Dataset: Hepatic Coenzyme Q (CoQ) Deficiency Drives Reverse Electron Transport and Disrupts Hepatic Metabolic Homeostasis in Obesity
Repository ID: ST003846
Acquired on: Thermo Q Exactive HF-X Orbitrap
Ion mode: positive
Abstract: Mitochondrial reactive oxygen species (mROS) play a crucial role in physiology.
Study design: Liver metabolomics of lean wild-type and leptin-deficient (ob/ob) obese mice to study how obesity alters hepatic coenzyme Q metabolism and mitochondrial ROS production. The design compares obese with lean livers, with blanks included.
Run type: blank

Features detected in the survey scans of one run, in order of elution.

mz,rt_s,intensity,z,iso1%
145.015,927,2.3e4,-,-
404.835,927,1.8e4,-,-
222.055,927,1.7e4,-,-
263.985,927,1.6e4,-,-
112.087,927,1.4e4,-,-
402.922,928,2.6e4,-,-
130.087,928,2.5e4,-,-
146.165,928,2.1e4,-,-
190.954,928,1.8e4,-,-
496.957,928,1.7e4,-,-
232.062,928,1.4e4,-,-
223.116,928,1.4e4,-,-
175.986,928,1.4e4,-,-
180.984,928,1.3e4,-,-
166.087,929,2.9e4,-,-
420.971,929,2.9e4,-,-
86.061,929,2.8e4,-,-
303.929,929,2.6e4,-,-
170.926,929,2.5e4,-,-
126.022,929,2.0e4,-,-
204.901,929,1.9e4,-,-
231.981,929,1.9e4,-,-
241.105,929,1.8e4,-,-
321.940,929,1.8e4,-,-
146.081,929,1.7e4,-,-
139.988,929,1.6e4,-,-
160.009,929,1.5e4,-,-
460.963,929,1.4e4,-,-
187.945,929,1.4e4,-,-
462.876,929,1.4e4,-,-
322.898,929,1.4e4,-,-
180.150,929,1.3e4,-,-
362.824,929,1.3e4,-,-
186.186,929,1.2e4,-,-
184.971,929,1.0e4,-,-
144.951,931,2.5e4,-,-
160.000,931,2.3e4,-,-
380.873,931,2.2e4,-,-
114.069,931,1.8e4,-,-
140.107,931,1.7e4,-,-
444.932,931,1.7e4,-,-
154.086,931,1.6e4,-,-
70.066,931,1.5e4,-,-
76.076,931,1.2e4,-,-
182.024,932,3.1e4,-,-
191.074,932,2.6e4,-,-
252.144,932,2.4e4,-,-
190.108,932,2.4e4,-,-
237.028,932,2.3e4,-,-
157.134,932,2.2e4,-,-
97.065,932,2.1e4,-,-
255.182,932,2.0e4,-,-
183.102,932,1.9e4,-,-
72.082,932,1.8e4,-,-
75.056,932,1.8e4,-,-
147.113,932,1.4e4,-,-
310.132,932,1.3e4,-,-
172.133,932,1.3e4,-,-
302.196,932,1.1e4,-,-
194.103,934,3.0e4,-,-
159.113,934,2.1e4,-,-
265.035,934,2.1e4,-,-
201.018,934,2.1e4,-,-
216.036,934,1.9e4,-,-
346.132,934,1.9e4,-,-
111.056,934,1.9e4,-,-
188.092,934,1.8e4,-,-
155.107,934,1.6e4,-,-
135.081,934,1.4e4,-,-
148.097,934,1.3e4,-,-
116.962,934,1.2e4,-,-
98.061,934,1.2e4,-,-
133.080,935,1.6e4,-,-
142.086,935,1.6e4,-,-
224.128,935,1.5e4,-,-
226.180,935,1.5e4,-,-
182.118,935,1.3e4,-,-
72.045,935,1.2e4,-,-
136.076,935,1.1e4,-,-
210.080,937,2.3e4,-,-
264.041,937,1.7e4,-,-
170.081,937,1.5e4,-,-
143.082,937,1.4e4,-,-
274.942,937,1.3e4,-,-
173.081,937,1.2e4,-,-
90.056,939,2.6e4,-,-
165.022,939,2.0e4,-,-
132.102,939,1.8e4,-,-
344.114,939,1.6e4,-,-
124.076,939,1.4e4,-,-
202.108,939,1.3e4,-,-
116.096,939,1.2e4,-,-
141.091,939,1.2e4,-,-
141.055,939,1.1e4,-,-
113.060,941,2.4e4,-,-
167.107,941,1.6e4,-,-
205.035,941,1.5e4,-,-
145.097,941,1.3e4,-,-
242.175,941,1.3e4,-,-
224.045,941,1.2e4,-,-
363.164,941,1.1e4,-,-
330.098,942,3.1e4,-,-
170.118,942,1.8e4,-,-
153.091,942,1.5e4,-,-
324.846,942,1.3e4,-,-
123.081,942,1.2e4,-,-
325.144,942,1.2e4,-,-
149.129,942,9.4e3,-,-
96.081,943,3.0e4,-,-
334.137,943,2.5e4,-,-
408.180,943,2.0e4,-,-
364.142,943,1.9e4,-,-
266.106,943,1.8e4,-,-
232.170,943,1.4e4,-,-
118.123,943,1.3e4,-,-
360.128,945,2.3e4,-,-
360.147,945,1.9e4,-,-
279.012,945,1.7e4,-,-
158.081,945,1.4e4,-,-
200.201,945,1.3e4,-,-
148.097,945,1.3e4,-,-
401.135,945,9.4e3,-,-
83.086,946,3.1e4,-,-
114.070,946,2.0e4,-,-
143.014,946,1.8e4,-,-
75.101,946,1.7e4,-,-
193.144,946,1.6e4,-,-
431.165,946,1.6e4,-,-
237.010,946,1.4e4,-,-
95.061,946,1.4e4,-,-
222.074,946,1.3e4,-,-
185.117,946,1.3e4,-,-
110.061,946,1.3e4,-,-
304.249,946,9.0e3,-,-
132.965,948,2.8e4,-,-
189.058,948,2.3e4,-,-
185.081,948,1.6e4,-,-
200.009,948,1.3e4,-,-
164.007,948,1.0e4,-,-
127.076,949,2.0e4,-,-
133.134,949,1.5e4,-,-
201.056,949,1.1e4,-,-
161.165,949,1.0e4,-,-
157.097,949,1.0e4,-,-
157.123,950,2.5e4,-,-
221.090,950,2.3e4,-,-
226.108,950,2.1e4,-,-
115.089,950,1.9e4,-,-
528.199,950,1.9e4,-,-
336.153,950,1.4e4,-,-
286.217,950,1.2e4,-,-
321.952,950,1.2e4,-,-
277.201,950,1.2e4,-,-
193.123,950,9.7e3,-,-
292.127,952,2.3e4,-,-
572.236,952,2.2e4,-,-
403.151,952,1.9e4,-,-
152.127,952,1.9e4,-,-
87.092,952,1.8e4,-,-
105.034,952,1.6e4,-,-
332.114,952,1.5e4,-,-
211.169,952,1.2e4,-,-
286.072,952,9.3e3,-,-
109.102,953,2.6e4,-,-
116.071,953,2.5e4,-,-
182.081,953,2.0e4,-,-
114.114,953,1.8e4,-,-
139.112,953,1.5e4,-,-
107.086,953,1.4e4,-,-
229.236,953,1.3e4,-,-
302.196,953,1.1e4,-,-
212.165,953,8.7e3,-,-
457.161,954,2.8e4,-,-
264.037,954,2.6e4,-,-
95.086,954,2.1e4,-,-
324.147,954,1.2e4,-,-
211.192,954,1.1e4,-,-
239.216,954,8.7e3,-,-
303.087,956,1.9e4,-,-
123.117,956,1.6e4,-,-
275.928,956,1.3e4,-,-
112.076,956,1.2e4,-,-
151.112,956,1.0e4,-,-
141.055,957,1.1e4,-,-
327.008,959,2.9e4,-,-
163.112,959,2.0e4,-,-
240.918,959,1.3e4,-,-
266.173,959,1.1e4,-,-
306.161,959,1.1e4,-,-
236.128,959,1.0e4,-,-
72.045,960,1.2e4,-,-
253.239,960,1.2e4,-,-
96.045,961,1.4e4,-,-
115.098,961,9.5e3,-,-
329.005,963,2.6e4,-,-
211.097,963,1.6e4,-,-
285.179,963,1.6e4,-,-
248.095,963,1.1e4,-,-
184.133,963,9.0e3,-,-
274.894,964,3.0e4,-,-
241.006,964,2.7e4,-,-
106.066,964,1.1e4,-,-
213.153,964,1.1e4,-,-
302.103,964,1.1e4,-,-
148.097,964,1.0e4,-,-
94.066,964,9.7e3,-,-
251.047,964,9.7e3,-,-
131.071,966,1.4e4,-,-
124.076,966,1.2e4,-,-
200.005,967,1.1e4,-,-
200.128,967,8.2e3,-,-
252.123,969,1.4e4,-,-
117.091,969,1.2e4,-,-
114.055,969,1.0e4,-,-
318.959,969,1.0e4,-,-
209.115,969,9.3e3,-,-
110.061,969,8.5e3,-,-
102.055,970,1.2e4,-,-
212.165,970,9.3e3,-,-
183.149,970,8.3e3,-,-
84.045,971,1.2e4,-,-
143.082,971,1.1e4,-,-
281.172,971,1.0e4,-,-
275.095,973,1.5e4,-,-
227.175,973,1.1e4,-,-
245.079,974,2.4e4,-,-
316.905,974,2.4e4,-,-
341.015,974,2.3e4,-,-
294.923,974,2.2e4,-,-
276.940,974,1.1e4,-,-
148.097,974,1.0e4,-,-
223.131,974,1.0e4,-,-
244.191,974,1.0e4,-,-
297.991,974,9.8e3,-,-
255.232,974,9.3e3,-,-
200.997,974,7.7e3,-,-
274.941,976,1.0e4,-,-
115.076,976,9.5e3,-,-
223.064,977,1.3e4,-,-
291.087,977,1.2e4,-,-
217.050,977,9.7e3,-,-
275.258,977,8.4e3,-,-
245.045,978,1.3e4,-,-
211.192,978,1.2e4,-,-
111.081,978,1.1e4,-,-
205.170,978,8.7e3,-,-
302.869,978,7.8e3,-,-
185.117,981,1.1e4,-,-
275.932,983,1.2e4,-,-
106.066,983,1.0e4,-,-
147.113,983,9.7e3,-,-
303.929,984,1.2e4,-,-
361.022,984,1.1e4,-,-
237.010,984,1.1e4,-,-
121.102,984,1.1e4,-,-
200.059,986,1.7e4,-,-
102.034,986,1.0e4,-,-
161.165,986,9.9e3,-,-
349.075,986,8.4e3,-,-
114.114,987,1.9e4,-,-
101.071,987,1.2e4,-,-
72.045,987,8.6e3,-,-
298.968,989,1.5e4,-,-
266.173,989,1.1e4,-,-
227.089,989,1.0e4,-,-
301.950,990,1.2e4,-,-
240.918,990,1.1e4,-,-
238.167,990,9.9e3,-,-
307.027,992,8.4e3,-,-
158.097,992,7.1e3,-,-
114.069,993,1.8e4,-,-
90.056,993,1.2e4,-,-
131.118,993,1.1e4,-,-
318.959,993,1.0e4,-,-
378.960,993,1.0e4,-,-
198.185,993,9.5e3,-,-
160.009,993,8.5e3,-,-
218.937,995,9.9e3,-,-
111.117,996,1.4e4,-,-
300.885,996,8.3e3,-,-
112.051,998,1.2e4,-,-
310.132,998,9.2e3,-,-
195.100,1000,2.0e4,-,-
118.123,1000,1.0e4,-,-
102.034,1002,1.4e4,-,-
135.102,1002,1.4e4,-,-
96.045,1002,1.3e4,-,-
183.063,1004,1.9e4,-,-
170.926,1004,1.7e4,-,-
124.059,1004,1.6e4,-,-
321.952,1004,9.6e3,-,-
115.098,1004,8.3e3,-,-
113.071,1005,1.7e4,-,-
85.052,1005,1.7e4,-,-
332.953,1005,1.5e4,-,-
183.025,1005,1.2e4,-,-
250.178,1005,1.0e4,-,-
153.101,1005,9.6e3,-,-
256.965,1005,9.5e3,-,-
155.154,1005,9.4e3,-,-
232.062,1005,9.3e3,-,-
263.100,1005,9.3e3,-,-
124.097,1005,8.0e3,-,-
344.114,1007,1.3e4,-,-
336.153,1007,1.1e4,-,-
251.162,1007,1.0e4,-,-
255.232,1007,9.7e3,-,-
196.145,1007,8.5e3,-,-
304.937,1008,1.0e4,-,-
572.236,1010,1.2e4,-,-
219.018,1010,1.2e4,-,-
181.084,1010,9.2e3,-,-
210.074,1011,2.1e4,-,-
256.926,1011,1.4e4,-,-
213.153,1011,1.1e4,-,-
172.146,1011,1.1e4,-,-
95.061,1011,1.1e4,-,-
98.061,1011,1.0e4,-,-
332.114,1011,8.6e3,-,-
136.950,1013,1.6e4,-,-
210.080,1013,8.9e3,-,-
238.167,1013,8.5e3,-,-
302.869,1014,1.2e4,-,-
230.054,1015,1.4e4,-,-
201.019,1015,1.0e4,-,-
118.123,1015,9.0e3,-,-
145.097,1015,8.6e3,-,-
117.091,1017,1.4e4,-,-
116.098,1017,1.1e4,-,-
200.005,1017,1.1e4,-,-
237.010,1017,1.0e4,-,-
306.160,1017,8.1e3,-,-
124.097,1017,7.8e3,-,-
101.071,1018,1.2e4,-,-
186.113,1018,1.1e4,-,-
244.191,1018,9.9e3,-,-
110.097,1018,9.4e3,-,-
209.115,1020,1.3e4,-,-
181.982,1020,1.1e4,-,-
80.989,1020,1.1e4,-,-
223.116,1020,8.9e3,-,-
135.117,1020,8.6e3,-,-
242.105,1021,1.2e4,-,-
147.992,1021,1.2e4,-,-
170.154,1021,1.0e4,-,-
179.126,1021,8.4e3,-,-
218.937,1023,1.0e4,-,-
148.097,1023,8.2e3,-,-
102.034,1024,1.1e4,-,-
202.108,1024,1.0e4,-,-
212.165,1026,1.1e4,-,-
140.071,1026,8.1e3,-,-
188.958,1027,1.0e4,-,-
297.991,1029,1.2e4,-,-
402.921,1029,1.1e4,-,-
185.117,1029,1.1e4,-,-
239.082,1029,7.9e3,-,-
256.965,1030,9.1e3,-,-
302.196,1030,9.0e3,-,-
190.957,1030,8.5e3,-,-
160.017,1030,8.2e3,-,-
115.076,1030,7.0e3,-,-
346.132,1032,1.0e4,-,-
140.033,1032,1.0e4,-,-
160.009,1032,9.2e3,-,-
168.102,1032,7.8e3,-,-
168.063,1033,1.5e4,-,-
72.045,1033,8.4e3,-,-
143.082,1035,1.0e4,-,-
112.076,1036,1.0e4,-,-
378.960,1036,1.0e4,-,-
87.056,1036,8.6e3,-,-
211.094,1038,2.2e4,-,-
290.906,1038,1.0e4,-,-
364.142,1038,8.0e3,-,-
102.055,1039,1.1e4,-,-
336.153,1039,1.0e4,-,-
238.167,1039,1.0e4,-,-
193.123,1039,9.6e3,-,-
158.118,1039,9.4e3,-,-
225.110,1041,2.1e4,-,-
114.070,1041,1.8e4,-,-
125.071,1041,1.5e4,-,-
257.960,1041,1.4e4,-,-
116.096,1041,1.2e4,-,-
346.132,1041,1.1e4,-,-
255.075,1041,1.1e4,-,-
181.982,1041,1.1e4,-,-
131.070,1041,1.0e4,-,-
251.162,1041,9.6e3,-,-
187.058,1042,1.3e4,-,-
279.012,1042,1.3e4,-,-
223.064,1042,1.1e4,-,-
181.084,1042,1.0e4,-,-
141.066,1042,8.6e3,-,-
189.997,1042,8.3e3,-,-
116.002,1043,2.6e4,-,-
223.117,1043,1.0e4,-,-
197.079,1043,9.9e3,-,-
80.989,1043,9.3e3,-,-
